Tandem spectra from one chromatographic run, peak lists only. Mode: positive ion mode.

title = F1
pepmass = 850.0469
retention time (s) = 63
#M/Z	INTENSITY
850.0429	161
848.1125	85
813.2430	74
810.1526	74
810.0110	90
809.0063	233
807.9975	1000
766.9755	76
659.7707	65
647.7709	90
532.9432	81
495.0594	74
157.0872	101
125.0310	78

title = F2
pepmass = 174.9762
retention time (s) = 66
#M/Z	INTENSITY
174.9723	658
166.9536	360
156.9824	333
156.9636	1000
140.1035	412
138.9545	728
135.9439	421
128.0692	342
120.9476	360
113.9406	290
106.9593	351
97.9590	447
90.9911	395
85.9243	298

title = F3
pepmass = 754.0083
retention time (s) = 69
#M/Z	INTENSITY
714.9734	300
714.0363	415
713.9635	531
713.9279	254
712.9617	838
711.9520	1000
711.7777	308
711.4698	254
656.9771	254
614.0834	292
608.7142	385
603.7647	392
572.1282	392
487.7091	269

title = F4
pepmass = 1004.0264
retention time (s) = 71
#M/Z	INTENSITY
963.2054	129
945.0968	186
944.0989	229
943.9858	1000
905.9265	205
843.6781	305
766.1432	157
740.6916	148
649.2000	167
586.0222	162
517.3856	148
279.2309	143
157.0847	209
150.9763	129

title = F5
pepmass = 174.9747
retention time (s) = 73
#M/Z	INTENSITY
174.9722	303
168.9708	599
158.9706	356
156.9646	1000
140.9596	379
138.9534	992
135.9578	364
128.0602	356
126.0881	417
122.9457	311
120.9604	326
117.0657	326
116.9322	318
106.9634	295

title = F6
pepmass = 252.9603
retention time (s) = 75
#M/Z	INTENSITY
236.9543	368
235.9546	406
234.9517	504
233.1158	331
224.0914	346
216.9372	1000
205.0723	308
198.9324	459
192.1488	346
177.0916	353
150.9568	406
137.1300	316
124.0847	361
117.9805	331

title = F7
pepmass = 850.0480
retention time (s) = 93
#M/Z	INTENSITY
813.1689	68
810.0027	85
809.1442	71
808.9986	181
808.9235	110
808.5612	99
808.0972	68
807.9962	1000
807.5654	123
801.9419	68
638.8859	60
628.6794	121
577.7881	71
388.8802	63

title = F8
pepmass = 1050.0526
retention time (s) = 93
#M/Z	INTENSITY
1048.0330	87
1023.9907	66
944.0162	112
893.8540	170
778.2277	145
586.6968	112
131.0983	91
130.0567	154
129.0525	1000
128.8836	100
114.0936	137

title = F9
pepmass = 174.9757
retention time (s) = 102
#M/Z	INTENSITY
158.9705	524
157.9565	369
156.9611	1000
150.9543	320
141.9566	213
140.9545	336
138.9529	771
124.9731	303
122.9499	385
121.9544	246
110.0086	353
107.1385	229
107.0561	344
106.9634	459

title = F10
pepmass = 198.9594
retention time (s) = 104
#M/Z	INTENSITY
176.9697	531
175.9808	460
174.9735	504
168.9760	398
166.9614	327
156.9695	1000
150.8614	363
140.9651	372
139.9599	336
138.9563	894
134.9479	319
109.0546	327
106.9964	354
96.9404	345

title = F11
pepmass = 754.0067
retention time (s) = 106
#M/Z	INTENSITY
718.8733	202
713.9495	145
712.9601	214
711.9559	1000
711.0768	197
708.0177	156
662.7490	162
602.7282	145
599.6830	179
596.7136	127
573.1996	179
566.7848	197
526.7261	202
135.0033	179

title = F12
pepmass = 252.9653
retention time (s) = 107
#M/Z	INTENSITY
234.9462	1000
224.2045	229
221.9156	359
220.1107	229
217.9281	391
216.9465	391
216.9262	276
213.9213	250
198.9302	375
183.9098	240
156.9749	312
138.9633	234
133.1022	260
114.9775	385

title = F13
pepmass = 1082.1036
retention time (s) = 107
#M/Z	INTENSITY
1057.9531	282
943.9827	206
934.5988	221
922.0159	160
734.2488	46
555.7466	99
162.1158	260
161.1068	679
160.0394	237
159.0891	275
158.0915	351
157.0789	351
144.0793	1000
115.0523	298

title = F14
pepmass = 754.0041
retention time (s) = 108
#M/Z	INTENSITY
717.9985	239
713.9620	664
713.0791	398
711.9542	1000
661.4534	248
616.7347	301
598.8596	150
569.3702	283
555.7278	319
549.8130	354
517.7930	221
323.1630	310
281.0664	336
107.9682	336

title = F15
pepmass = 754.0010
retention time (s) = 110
#M/Z	INTENSITY
731.1242	228
713.9529	819
712.9543	205
712.8401	228
712.0591	205
711.9547	1000
708.0126	205
701.9090	283
677.9455	291
663.7282	323
602.7919	315
459.0496	307
352.4277	331
298.8401	260

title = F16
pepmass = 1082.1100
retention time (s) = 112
#M/Z	INTENSITY
1054.6158	241
1049.8899	145
944.9106	179
943.9993	145
782.2086	255
691.0836	214
162.0956	166
161.1081	759
160.0345	303
157.0822	207
145.0898	234
144.0808	1000
143.0448	303
48.9261	276

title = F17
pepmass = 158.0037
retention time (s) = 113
#M/Z	INTENSITY
148.9534	400
143.0721	331
142.9882	454
134.9803	338
133.9751	323
125.0021	315
124.9754	1000
122.9720	300
117.9589	308
115.9664	392
106.9646	554
99.0010	308
97.9585	338
88.9534	354

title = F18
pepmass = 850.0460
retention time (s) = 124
#M/Z	INTENSITY
810.0104	124
809.5743	99
808.9974	237
808.4252	99
808.1422	166
807.9988	1000
807.8311	102
755.7717	113
732.3138	141
664.3177	191
620.1597	102
595.7415	127
480.8325	124
355.3855	131

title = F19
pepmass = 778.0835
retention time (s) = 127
#M/Z	INTENSITY
775.9674	153
759.9475	159
736.0582	185
736.0229	198
733.9581	357
733.9203	236
699.7333	178
695.0134	223
693.9909	1000
623.2520	121
583.8419	242
561.9624	146
237.0002	159
207.0379	255

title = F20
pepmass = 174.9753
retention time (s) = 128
#M/Z	INTENSITY
174.9731	1000
158.9690	739
157.9615	339
156.9653	557
140.9577	469
138.9529	583
134.9433	322
128.9514	400
121.9545	374
119.0487	339
116.9343	426
106.9909	356
106.0760	313
102.0581	496

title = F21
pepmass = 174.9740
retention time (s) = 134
#M/Z	INTENSITY
174.9706	793
171.9617	350
158.9737	336
156.9627	1000
138.9512	878
134.9494	379
133.9808	386
131.0459	357
122.9499	322
116.9780	329
106.9902	428
106.9696	450
97.9561	393
84.8686	379

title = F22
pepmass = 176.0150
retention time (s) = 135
#M/Z	INTENSITY
157.9614	241
156.9637	631
154.9838	263
140.9581	331
139.9505	353
138.9504	1000
138.0240	263
122.9477	286
120.9542	489
118.9639	271
116.9342	203
106.9963	256

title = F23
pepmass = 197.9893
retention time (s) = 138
#M/Z	INTENSITY
185.9126	278
177.9028	249
176.9834	320
174.9875	302
174.9707	249
158.9601	331
156.9656	1000
152.9551	260
138.9526	249
135.0820	249
134.9467	296
123.0846	278
120.9523	266
106.9947	444

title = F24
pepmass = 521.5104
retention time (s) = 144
#M/Z	INTENSITY
512.8907	304
507.4862	333
498.4860	1000
489.4818	348
480.4898	319
454.8459	319
446.9429	370
443.4992	304
442.4884	587
433.4975	449
420.2968	398
405.8521	355
395.4781	362
109.0691	362

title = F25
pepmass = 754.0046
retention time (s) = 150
#M/Z	INTENSITY
714.9400	279
713.9542	1000
713.0467	333
712.9471	360
711.9592	847
709.0026	360
678.9610	423
622.8338	333
618.8120	279
573.6664	288
551.2697	342
515.2731	387
149.0431	369
135.0032	351

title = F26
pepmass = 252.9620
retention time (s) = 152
#M/Z	INTENSITY
234.9475	854
218.9363	362
216.9359	400
199.9392	362
198.9290	1000
193.0905	308
192.9550	300
162.9404	308
151.1107	315
150.9688	385
139.0806	354
138.9585	315
123.0845	300
70.9931	315

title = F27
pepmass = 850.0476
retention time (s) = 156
#M/Z	INTENSITY
810.0561	139
809.0042	230
808.2670	94
808.1934	80
807.9984	1000
798.8506	133
702.1990	89
694.0375	100
647.6644	112
626.9589	86
617.2192	89
467.8460	100
384.2158	97
239.0882	162

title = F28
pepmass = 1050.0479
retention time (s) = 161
#M/Z	INTENSITY
1048.0133	210
1038.9094	277
1005.9542	302
945.0506	185
944.0114	277
943.9899	513
826.6583	311
779.3883	151
778.0165	202
205.1348	546
129.0536	1000
126.0523	412
114.0957	437
109.1065	471

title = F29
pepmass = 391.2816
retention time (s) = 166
#M/Z	INTENSITY
374.2049	149
367.8639	144
360.8848	287
349.8246	173
346.8788	213
329.8776	178
329.0900	163
325.1985	193
314.9120	257
311.2109	223
283.1659	203
210.8526	193
207.0263	203
149.0247	1000

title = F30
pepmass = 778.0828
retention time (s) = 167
#M/Z	INTENSITY
736.0306	302
735.9324	221
733.9404	208
715.0044	114
694.9973	429
694.8923	161
693.9867	1000
693.4659	87
686.8099	101
669.0767	228
623.7982	221
561.9620	195
426.2095	168
305.1801	94

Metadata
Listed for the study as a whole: Acropora, Porites
Acquired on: maXis
Preparation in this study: Tissue discs extracted in 70% methanol/30% water; Bruker maXis qTOF, water-acetonitrile gradient with 0.1% formic acid, 0.5 ml/min, positive mode data-dependent MS/MS.
Sample: extract: 70% methanol; setting: Flint island; method: maXis qTOF positive mode; material: coral or algae tissue disc; transect sample: A
Data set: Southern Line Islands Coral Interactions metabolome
